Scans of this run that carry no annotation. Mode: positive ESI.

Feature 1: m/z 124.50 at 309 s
55.019  80 | 55.054  106 | 56.054  67 | 57.070  78 | 58.066  501
59.051  271 | 59.072  227 | 61.034  90 | 65.040  176 | 69.072  67
70.067  78 | 77.039  233 | 79.055  171 | 81.068  80 | 83.050  98
84.045  102 | 91.058  115 | 92.053  90 | 93.035  99 | 101.063  80
103.053  72 | 117.073  63 | 118.086  999 | 119.039  90 | 119.087  98
121.030  216 | 121.065  69 | 122.097  68

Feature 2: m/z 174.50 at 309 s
55.055  207 | 59.050  215 | 72.080  503 | 84.082  251 | 91.054  352
113.107  308 | 115.055  172 | 117.068  170 | 121.066  181 | 127.047  230
128.062  223 | 130.078  232 | 135.042  245 | 136.074  325 | 141.086  292
141.959  175 | 149.022  669 | 157.099  287 | 159.076  192 | 159.113  999
160.113  300 | 161.097  199 | 162.112  483 | 163.040  283 | 165.056  170
169.034  176 | 170.097  177 | 171.113  673

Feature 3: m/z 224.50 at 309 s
69.070  113 | 70.065  110 | 91.054  130 | 93.070  167 | 111.115  140
119.083  128 | 121.026  158 | 129.067  226 | 140.998  190 | 142.085  310
145.099  214 | 149.022  739 | 158.026  114 | 159.064  207 | 159.116  114
165.054  208 | 177.125  234 | 199.167  116 | 203.148  161 | 204.132  137
205.158  999 | 206.161  257 | 207.170  117 | 209.151  116 | 217.193  139
219.172  472 | 220.179  414 | 222.109  171

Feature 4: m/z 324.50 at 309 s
57.069  247 | 59.057  283 | 69.070  224 | 71.084  227 | 95.084  208
96.923  182 | 98.983  240 | 111.114  477 | 112.895  740 | 114.893  610
149.021  242 | 149.058  172 | 165.064  181 | 173.131  222 | 174.992  262
197.928  999 | 199.169  380 | 207.034  306 | 213.911  206 | 267.007  184
268.930  185 | 275.853  187 | 281.046  189 | 283.048  190 | 305.166  197
311.167  676 | 311.293  199 | 313.270  399

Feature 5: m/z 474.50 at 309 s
112.896  95 | 147.067  204 | 207.035  118 | 221.085  211 | 222.083  71
223.069  117 | 281.050  120 | 295.110  153 | 341.022  950 | 342.024  292
343.019  187 | 357.065  83 | 369.124  261 | 370.125  85 | 371.124  145
429.092  919 | 430.092  445 | 431.093  349 | 432.105  96 | 445.120  999
446.122  473 | 447.122  239 | 448.122  115 | 451.502  108 | 459.171  73
462.151  169 | 463.153  89 | 464.146  85

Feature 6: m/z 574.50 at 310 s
112.896  999 | 114.896  437 | 198.862  228 | 221.085  395 | 222.087  244
244.785  317 | 246.780  288 | 256.265  194 | 257.988  260 | 267.194  198
269.016  199 | 281.048  271 | 283.064  408 | 293.134  277 | 295.094  315
296.109  421 | 309.227  213 | 313.276  576 | 320.727  290 | 355.073  807
356.065  229 | 534.188  848 | 551.216  429 | 551.501  477 | 551.550  285
557.416  286 | 562.549  288 | 566.552  481

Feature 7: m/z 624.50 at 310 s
112.895  72 | 114.894  52 | 221.085  165 | 222.087  36 | 267.001  110
281.054  96 | 283.044  35 | 295.108  53 | 330.754  38 | 341.307  61
355.070  616 | 356.075  212 | 357.067  177 | 358.067  46 | 359.060  52
400.966  38 | 401.984  34 | 577.511  33 | 579.544  37 | 581.452  33
605.541  42 | 607.215  38 | 610.187  999 | 611.183  844 | 612.183  522
612.626  36 | 613.190  171 | 614.190  90

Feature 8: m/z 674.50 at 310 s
73.049  72 | 112.894  347 | 114.891  243 | 116.892  76 | 219.034  94
221.086  444 | 225.030  105 | 295.103  195 | 304.742  74 | 306.732  123
341.011  696 | 342.024  209 | 355.072  468 | 356.067  133 | 357.055  106
359.029  213 | 411.310  171 | 429.085  999 | 430.081  383 | 439.397  88
445.112  119 | 448.670  119 | 495.240  125 | 496.586  125 | 647.493  72
654.469  72 | 657.529  72 | 668.466  145

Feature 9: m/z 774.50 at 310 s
112.893  412 | 114.891  319 | 221.087  130 | 281.047  169 | 342.023  149
429.083  111 | 467.375  175 | 480.666  117 | 481.389  117 | 503.104  226
503.121  211 | 505.107  150 | 520.598  122 | 577.512  209 | 579.541  113
580.553  160 | 594.513  130 | 612.504  132 | 628.467  134 | 682.539  139
710.422  142 | 710.641  269 | 754.710  146 | 758.226  999 | 759.225  759
760.204  500 | 766.597  184 | 771.649  185

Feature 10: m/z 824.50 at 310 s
112.894  749 | 114.896  247 | 281.054  308 | 355.065  229 | 357.065  230
450.743  259 | 495.419  203 | 510.581  275 | 544.778  213 | 549.501  999
556.566  359 | 558.547  288 | 577.511  332 | 594.530  596 | 598.536  223
600.519  373 | 610.522  226 | 616.498  229 | 652.526  311 | 676.409  238
726.441  328 | 732.412  374 | 756.449  335 | 782.475  426 | 795.617  258
810.536  393 | 820.227  659 | 822.741  264

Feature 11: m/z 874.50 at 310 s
112.896  338 | 552.525  171 | 572.504  232 | 577.523  999 | 578.518  380
579.515  526 | 580.529  265 | 600.474  179 | 602.512  238 | 603.554  239
604.530  358 | 606.577  538 | 620.555  302 | 621.565  182 | 644.462  185
688.443  191 | 753.543  200 | 760.357  402 | 802.404  206 | 850.816  782
851.810  998 | 855.651  284 | 857.712  284 | 861.768  285 | 864.618  571
866.324  288 | 866.764  500 | 868.559  215

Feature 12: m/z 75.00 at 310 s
51.024  54 | 53.002  157 | 53.038  48 | 55.056  65 | 56.051  26
58.874  44 | 59.050  999 | 60.045  468 | 61.029  213 | 65.039  57
67.054  41 | 68.047  22 | 69.045  267 | 70.064  22 | 72.080  25
73.066  20

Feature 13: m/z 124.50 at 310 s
51.023  61 | 55.018  64 | 55.054  188 | 58.066  690 | 59.049  482
59.072  209 | 60.046  75 | 61.031  121 | 65.039  307 | 67.054  121
69.071  184 | 70.066  92 | 72.082  110 | 73.065  191 | 77.040  220
78.039  63 | 79.055  147 | 81.070  103 | 83.054  126 | 84.043  65
86.062  71 | 86.097  174 | 91.054  248 | 93.066  132 | 95.084  66
118.086  999 | 119.087  123 | 121.027  149

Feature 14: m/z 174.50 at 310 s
55.055  321 | 59.050  203 | 69.069  205 | 72.081  549 | 84.080  216
91.054  280 | 93.067  168 | 113.106  184 | 117.063  166 | 118.084  246
130.077  209 | 131.079  226 | 136.076  239 | 143.082  184 | 149.022  548
151.110  185 | 152.066  211 | 153.125  200 | 157.100  234 | 159.112  999
162.113  399 | 163.039  450 | 163.111  162 | 165.054  185 | 169.036  210
170.096  225 | 171.112  395 | 172.109  250

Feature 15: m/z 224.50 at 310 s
69.069  175 | 70.066  161 | 77.038  165 | 91.052  194 | 93.069  207
111.114  327 | 119.085  159 | 129.069  292 | 129.127  166 | 133.100  224
142.087  286 | 145.104  188 | 149.024  738 | 155.076  254 | 159.064  213
165.055  226 | 177.055  160 | 177.130  238 | 203.054  259 | 205.157  999
206.157  188 | 207.031  183 | 214.088  187 | 215.156  164 | 217.106  185
217.166  206 | 219.172  320 | 220.177  420

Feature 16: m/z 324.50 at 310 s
83.083  304 | 95.086  469 | 96.951  268 | 98.983  583 | 101.022  272
111.116  375 | 112.896  868 | 114.891  358 | 119.082  250 | 123.082  323
133.100  335 | 149.022  384 | 151.090  408 | 153.069  362 | 163.040  741
165.055  266 | 189.134  285 | 191.073  287 | 197.933  999 | 199.158  410
223.140  248 | 229.095  251 | 260.113  405 | 273.087  274 | 277.215  276
281.049  417 | 295.212  285 | 316.132  558

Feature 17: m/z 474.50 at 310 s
73.045  116 | 112.894  75 | 114.893  70 | 147.064  208 | 207.030  153
221.084  240 | 223.068  108 | 281.048  125 | 295.099  146 | 296.095  91
324.982  111 | 325.984  65 | 341.017  999 | 342.015  316 | 343.014  138
369.121  212 | 370.122  159 | 429.084  603 | 430.089  282 | 431.092  137
432.081  66 | 445.119  664 | 446.122  309 | 447.116  212 | 448.108  72
451.501  85 | 460.167  91 | 462.138  100

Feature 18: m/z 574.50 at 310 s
95.085  196 | 112.896  999 | 114.894  269 | 221.087  300 | 222.082  176
281.049  237 | 282.282  158 | 295.110  202 | 296.086  162 | 306.741  187
313.271  440 | 355.074  268 | 357.060  178 | 369.120  181 | 414.113  192
444.668  149 | 445.257  200 | 446.657  199 | 535.186  385 | 537.466  164
549.492  553 | 551.508  585 | 552.509  277 | 553.721  166 | 554.455  222
562.488  168 | 564.525  225 | 570.508  450

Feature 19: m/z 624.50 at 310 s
112.895  162 | 114.889  78 | 147.063  60 | 207.022  57 | 221.084  276
222.081  79 | 266.995  205 | 281.046  233 | 282.050  55 | 283.051  55
295.103  51 | 304.741  69 | 318.698  59 | 320.703  82 | 328.778  95
355.065  867 | 356.067  356 | 357.068  325 | 371.100  88 | 400.984  172
415.037  128 | 416.042  87 | 610.180  999 | 611.177  679 | 612.182  393
612.234  82 | 613.173  212 | 614.496  57

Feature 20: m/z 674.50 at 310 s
112.894  247 | 114.892  119 | 207.031  106 | 219.024  219 | 221.084  249
223.083  166 | 320.718  132 | 341.016  463 | 356.060  105 | 357.071  174
359.032  140 | 383.320  180 | 429.089  999 | 430.095  288 | 431.087  307
436.655  192 | 439.362  154 | 445.112  155 | 469.371  160 | 524.540  127
631.601  185 | 634.226  139 | 653.118  188 | 654.498  236 | 655.492  141
656.563  642 | 661.369  142 | 665.563  333

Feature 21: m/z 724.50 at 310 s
112.894  999 | 114.890  281 | 197.062  209 | 238.849  230 | 246.775  292
257.983  239 | 306.735  261 | 320.721  403 | 425.328  307 | 439.359  624
451.334  475 | 455.351  238 | 465.374  241 | 467.389  725 | 549.482  262
552.502  613 | 556.526  351 | 577.515  677 | 579.465  359 | 588.502  633
589.479  271 | 610.562  368 | 701.242  296 | 702.453  299 | 704.501  297
713.561  796 | 717.499  552 | 720.447  400

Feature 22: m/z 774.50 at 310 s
112.894  258 | 114.890  130 | 219.039  89 | 246.778  95 | 281.053  101
304.746  245 | 355.075  113 | 374.654  155 | 415.022  82 | 422.669  165
469.744  174 | 495.410  179 | 503.090  180 | 516.732  183 | 520.643  183
524.459  322 | 551.483  286 | 579.530  292 | 580.553  193 | 644.482  153
646.458  204 | 752.636  165 | 758.218  999 | 758.552  166 | 759.211  279
759.247  223 | 760.195  335 | 761.203  222

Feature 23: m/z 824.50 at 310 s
112.895  999 | 114.889  336 | 116.889  178 | 288.772  167 | 422.654  203
494.595  330 | 523.460  224 | 538.569  152 | 549.484  886 | 551.507  618
552.522  307 | 580.553  315 | 596.553  399 | 597.640  240 | 606.730  161
614.512  162 | 630.487  164 | 646.451  332 | 650.508  333 | 714.441  611
732.410  265 | 772.375  272 | 787.667  367 | 803.368  370 | 804.647  371
806.734  464 | 810.714  279 | 812.681  186

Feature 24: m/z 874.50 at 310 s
112.895  659 | 114.892  369 | 552.512  258 | 577.514  453 | 577.531  453
578.504  717 | 579.543  635 | 580.538  371 | 591.471  323 | 603.471  270
605.534  270 | 766.323  243 | 776.317  245 | 800.393  249 | 802.349  249
850.787  999 | 851.797  449 | 852.321  513 | 860.414  615 | 860.491  322
862.318  293 | 864.303  259 | 864.752  581 | 865.738  293 | 866.338  388
867.844  389 | 870.306  259 | 871.479  260

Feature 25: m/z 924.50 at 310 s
112.898  144 | 114.893  175 | 601.513  226 | 603.538  279 | 605.545  999
606.510  212 | 606.561  348 | 607.554  559 | 608.571  201 | 646.458  109
750.387  118 | 814.373  123 | 902.815  244 | 903.796  554 | 904.822  970
905.826  489 | 906.237  359 | 906.826  750 | 907.841  538 | 908.861  376
909.897  195 | 910.242  294 | 914.202  180 | 918.297  98 | 919.816  163
921.990  197 | 922.225  131 | 922.830  98

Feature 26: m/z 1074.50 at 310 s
112.897  999 | 114.892  455 | 116.891  38 | 220.029  104 | 244.794  165
862.310  518 | 866.305  103 | 878.299  157 | 880.327  312 | 1054.161  228
1064.138  114 | 1065.613  343

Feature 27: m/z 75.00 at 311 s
53.000  174 | 53.039  39 | 54.007  39 | 55.053  49 | 56.047  43
57.055  33 | 58.039  52 | 59.048  999 | 60.044  419 | 61.027  158
61.040  83 | 63.021  21 | 65.036  78 | 67.055  69 | 68.048  29
69.045  380 | 70.065  30 | 72.081  30 | 73.063  26

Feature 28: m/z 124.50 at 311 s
51.025  122 | 53.040  104 | 55.054  166 | 56.050  126 | 58.065  539
59.050  504 | 59.073  258 | 65.039  377 | 67.053  123 | 69.069  92
70.065  125 | 72.081  140 | 73.064  282 | 77.039  273 | 78.035  89
79.054  260 | 81.069  100 | 83.050  110 | 84.045  98 | 86.065  83
86.097  171 | 91.055  247 | 93.063  100 | 109.010  127 | 114.068  88
118.087  999 | 119.086  103 | 121.028  177

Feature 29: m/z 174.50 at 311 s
55.054  383 | 69.070  186 | 70.065  260 | 72.081  416 | 79.054  172
81.070  180 | 84.081  230 | 84.960  175 | 91.053  293 | 115.053  196
118.086  205 | 135.045  202 | 136.077  263 | 145.050  172 | 149.023  390
156.084  155 | 157.098  219 | 159.113  999 | 161.096  196 | 162.113  413
163.042  165 | 163.115  155 | 165.056  166 | 166.067  151 | 169.040  167
170.098  176 | 171.114  378 | 172.109  154

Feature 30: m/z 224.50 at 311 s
55.054  176 | 57.069  178 | 58.065  196 | 69.069  324 | 70.064  305
77.038  274 | 79.053  227 | 91.053  323 | 93.068  571 | 111.117  215
119.086  191 | 121.064  220 | 128.060  226 | 129.071  321 | 142.086  352
145.101  301 | 149.022  761 | 149.133  180 | 155.071  187 | 159.064  230
165.053  359 | 177.125  316 | 203.136  190 | 205.157  999 | 207.031  179
217.102  201 | 219.173  326 | 220.180  395

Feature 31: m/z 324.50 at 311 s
57.070  421 | 59.060  999 | 96.951  532 | 98.984  655 | 111.120  355
112.896  951 | 125.044  300 | 133.100  387 | 159.111  380 | 163.069  300
197.147  285 | 197.930  973 | 199.172  523 | 207.100  439 | 212.843  270
223.061  326 | 250.994  295 | 293.178  287 | 293.884  461 | 297.218  462
301.141  407 | 307.234  470 | 308.118  294 | 309.267  353 | 313.276  537
316.141  510 | 317.117  298 | 321.906  578

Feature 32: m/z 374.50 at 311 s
73.047  134 | 112.897  37 | 129.056  24 | 147.067  44 | 149.025  190
167.034  27 | 199.926  61 | 203.054  38 | 250.966  74 | 251.051  24
265.022  40 | 267.002  569 | 267.999  132 | 268.999  100 | 270.008  23
281.055  120 | 285.009  37 | 286.012  30 | 341.101  41 | 351.931  26
355.073  999 | 356.073  415 | 357.071  250 | 358.072  66 | 359.073  25
371.104  438 | 371.323  30 | 372.104  200

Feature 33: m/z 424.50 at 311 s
73.046  193 | 112.895  216 | 114.894  241 | 147.063  260 | 149.024  262
149.042  159 | 207.028  616 | 221.085  818 | 222.083  179 | 281.052  258
295.101  999 | 296.103  416 | 341.022  335 | 342.027  182 | 343.017  336
369.120  254 | 371.118  168 | 385.158  334 | 385.324  161 | 386.149  238
388.160  236 | 402.176  230 | 403.316  328 | 406.356  166 | 413.364  268
419.317  180 | 420.303  201 | 421.224  201

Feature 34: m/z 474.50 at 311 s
73.047  100 | 112.896  86 | 147.065  257 | 149.048  144 | 207.031  284
209.023  105 | 221.085  194 | 281.052  190 | 295.102  205 | 324.987  237
326.990  70 | 341.019  999 | 342.018  327 | 343.020  230 | 344.012  84
369.128  149 | 370.125  78 | 429.094  610 | 430.091  219 | 431.092  191
432.089  100 | 445.121  926 | 446.119  359 | 447.116  238 | 448.121  111
451.484  115 | 462.152  113 | 463.143  100

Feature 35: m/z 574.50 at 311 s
112.894  554 | 114.894  305 | 137.133  192 | 212.851  240 | 221.083  316
244.787  297 | 282.261  179 | 283.155  316 | 288.776  241 | 295.104  183
296.107  183 | 304.735  268 | 313.277  396 | 355.070  648 | 357.065  355
388.716  630 | 446.687  198 | 448.701  199 | 488.681  208 | 521.414  324
547.521  220 | 550.208  275 | 551.508  999 | 557.309  443 | 559.069  222
561.441  421 | 563.526  533 | 570.539  224

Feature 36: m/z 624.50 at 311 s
112.896  107 | 147.065  42 | 221.082  190 | 223.084  52 | 266.999  136
281.051  111 | 282.046  49 | 283.047  72 | 296.099  40 | 297.079  46
313.277  41 | 355.070  514 | 356.070  221 | 357.064  129 | 358.070  88
372.092  45 | 415.025  39 | 577.510  46 | 579.513  65 | 607.570  44
610.181  999 | 611.184  656 | 612.175  288 | 612.248  38 | 613.181  120
614.171  53 | 614.659  38 | 622.344  38

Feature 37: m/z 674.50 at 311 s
112.894  387 | 114.891  184 | 221.087  366 | 295.098  258 | 297.227  166
302.753  259 | 320.719  229 | 341.015  595 | 343.008  474 | 355.066  241
356.077  161 | 406.686  172 | 429.091  999 | 430.088  399 | 431.091  333
476.200  186 | 522.443  195 | 622.534  212 | 632.663  160 | 638.505  215
654.541  218 | 656.470  164 | 656.590  355 | 658.355  218 | 667.131  220
669.665  220 | 672.357  221 | 672.521  667

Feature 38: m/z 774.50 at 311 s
112.896  278 | 219.028  128 | 482.417  190 | 493.393  128 | 495.432  192
507.369  227 | 514.558  131 | 565.467  103 | 575.518  104 | 579.526  400
607.572  142 | 638.512  146 | 664.464  149 | 706.731  153 | 751.591  198
752.563  158 | 752.623  119 | 754.563  158 | 754.653  240 | 756.668  278
758.223  999 | 759.230  600 | 760.208  379 | 761.250  318 | 762.377  199
762.577  119 | 766.643  140 | 768.677  320

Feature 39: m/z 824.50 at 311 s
112.893  999 | 114.893  307 | 221.090  308 | 257.983  332 | 308.733  364
355.062  390 | 498.600  347 | 537.469  600 | 538.583  600 | 551.517  365
577.518  995 | 579.510  374 | 598.512  886 | 684.481  541 | 694.490  409
700.465  414 | 732.396  420 | 746.088  424 | 767.439  430 | 774.414  288
775.535  432 | 800.691  439 | 805.213  222 | 805.744  441 | 806.526  294
808.653  736 | 812.843  295 | 816.935  444

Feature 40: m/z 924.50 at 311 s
112.893  400 | 114.890  221 | 496.602  124 | 602.521  229 | 848.339  217
850.294  163 | 860.318  218 | 874.277  165 | 896.343  223 | 901.094  224
901.458  671 | 904.458  168 | 905.346  280 | 905.810  168 | 908.230  785
910.230  170 | 910.278  169 | 912.239  169 | 912.482  225 | 914.225  281
914.369  225 | 916.197  225 | 916.402  282 | 917.886  451 | 918.239  256
920.237  226 | 921.351  226 | 922.000  999

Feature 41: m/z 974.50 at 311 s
112.897  811 | 114.896  233 | 116.891  58 | 438.930  226 | 538.570  250
718.542  145 | 749.687  443 | 786.463  604 | 844.307  470 | 878.274  242
900.331  647 | 908.323  650 | 918.678  327 | 952.277  166 | 953.798  333
954.370  999 | 963.409  669 | 968.263  671 | 968.404  671 | 968.808  671

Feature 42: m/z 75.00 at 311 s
53.004  110 | 53.039  36 | 54.007  31 | 55.018  32 | 55.054  61
56.050  40 | 58.030  34 | 58.050  22 | 58.867  54 | 59.050  999
60.045  511 | 61.035  357 | 61.069  22 | 65.040  43 | 67.054  32
69.044  221 | 70.067  39 | 71.057  30 | 72.044  21 | 72.080  42
73.066  79

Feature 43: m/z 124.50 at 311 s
51.022  94 | 55.052  240 | 57.033  83 | 57.067  104 | 58.065  517
59.048  516 | 59.070  209 | 60.044  82 | 65.038  277 | 69.069  92
70.065  161 | 72.080  103 | 73.064  239 | 77.037  240 | 79.053  126
81.070  128 | 83.052  116 | 84.043  127 | 86.095  190 | 89.059  101
91.053  231 | 109.010  130 | 109.066  111 | 115.058  96 | 118.086  999
119.089  93 | 121.032  114 | 122.048  86

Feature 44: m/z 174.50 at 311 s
55.053  290 | 69.069  129 | 72.080  470 | 77.038  137 | 81.067  198
84.080  278 | 91.053  293 | 93.061  131 | 95.047  219 | 107.049  116
107.085  116 | 113.107  117 | 118.086  208 | 119.049  135 | 123.042  173
135.045  264 | 136.075  384 | 149.022  364 | 157.097  319 | 159.114  999
161.094  125 | 162.112  448 | 163.038  216 | 163.116  164 | 165.052  235
169.034  281 | 170.100  157 | 171.113  534

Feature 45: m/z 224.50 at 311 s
69.071  94 | 70.066  162 | 77.038  143 | 79.055  106 | 91.054  208
93.071  244 | 119.048  103 | 119.086  93 | 121.028  131 | 121.066  182
129.072  204 | 130.070  95 | 142.086  288 | 149.024  461 | 159.069  94
165.055  383 | 169.039  91 | 177.128  121 | 203.056  95 | 203.142  95
205.161  999 | 206.163  136 | 207.033  159 | 214.095  109 | 217.108  108
219.175  326 | 220.185  313 | 222.115  97

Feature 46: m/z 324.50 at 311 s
57.070  362 | 98.984  459 | 112.896  640 | 121.100  351 | 133.095  713
136.079  601 | 152.061  415 | 157.102  400 | 171.114  647 | 173.091  371
189.129  584 | 197.928  749 | 199.170  598 | 207.030  512 | 231.205  428
246.135  331 | 281.047  357 | 291.201  364 | 301.157  552 | 307.115  678
307.236  403 | 308.121  741 | 311.157  372 | 311.306  344 | 312.136  530
315.146  999 | 316.135  410 | 319.082  440

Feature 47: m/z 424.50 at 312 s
73.047  171 | 112.897  403 | 114.895  193 | 147.067  385 | 149.033  303
207.034  882 | 208.031  159 | 209.017  169 | 221.086  999 | 222.087  299
225.047  166 | 281.054  277 | 283.059  161 | 295.105  877 | 296.105  321
297.103  331 | 304.746  252 | 341.017  649 | 343.011  177 | 355.067  180
369.119  186 | 385.158  420 | 386.155  433 | 392.293  393 | 402.128  165
402.188  277 | 407.415  263 | 420.214  168

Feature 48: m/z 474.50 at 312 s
147.067  329 | 149.050  122 | 207.033  237 | 221.083  203 | 281.052  175
282.049  110 | 295.108  226 | 324.994  168 | 341.020  999 | 342.024  275
343.013  248 | 359.036  120 | 369.124  253 | 370.116  100 | 429.094  685
430.089  179 | 431.099  165 | 433.083  99 | 444.154  117 | 445.126  969
446.121  446 | 447.121  264 | 448.116  192 | 451.480  139 | 459.164  135
460.169  136 | 462.149  136 | 463.142  126

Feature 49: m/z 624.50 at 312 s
112.895  107 | 147.067  53 | 207.031  53 | 221.083  255 | 222.083  48
223.080  72 | 266.998  213 | 268.997  52 | 281.054  215 | 282.052  46
339.290  59 | 355.064  781 | 356.066  216 | 357.067  104 | 358.082  77
359.077  52 | 371.117  70 | 607.628  56 | 610.178  999 | 611.180  340
612.175  536 | 612.260  221 | 613.150  57 | 613.181  278 | 614.173  176
615.177  102 | 616.161  51 | 618.255  108

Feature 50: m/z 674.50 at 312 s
112.896  467 | 114.891  360 | 304.752  612 | 341.018  567 | 342.021  325
355.068  689 | 395.325  523 | 429.095  908 | 430.086  999 | 431.091  700
633.867  292 | 635.497  293 | 646.502  295 | 652.447  297 | 653.624  668
656.513  785 | 657.229  486 | 657.732  298 | 660.317  597 | 661.642  373
662.332  299 | 665.575  374 | 665.833  374 | 666.339  866 | 666.544  599
668.255  300 | 671.574  569 | 672.233  301

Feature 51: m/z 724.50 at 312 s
112.893  852 | 114.894  591 | 298.078  343 | 372.119  287 | 453.331  423
465.379  428 | 552.504  350 | 562.713  235 | 610.500  491 | 672.196  257
673.508  258 | 702.344  526 | 702.645  526 | 705.921  997 | 708.354  999
709.569  794 | 711.990  265 | 712.193  530 | 712.566  398 | 712.657  398
715.604  266 | 719.237  400 | 719.317  601 | 719.607  266 | 720.622  933
721.648  803 | 721.972  267 | 722.538  404

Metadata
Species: Homo sapiens
Instrument: TripleTOF 5600+
Clinical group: NASH with hepatocellular carcinoma
Material: serum
Method: SWATH positive mode
Dataset: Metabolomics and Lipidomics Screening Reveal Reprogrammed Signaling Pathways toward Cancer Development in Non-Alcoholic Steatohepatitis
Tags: NASH, HCC, Cancer, Metabolomics
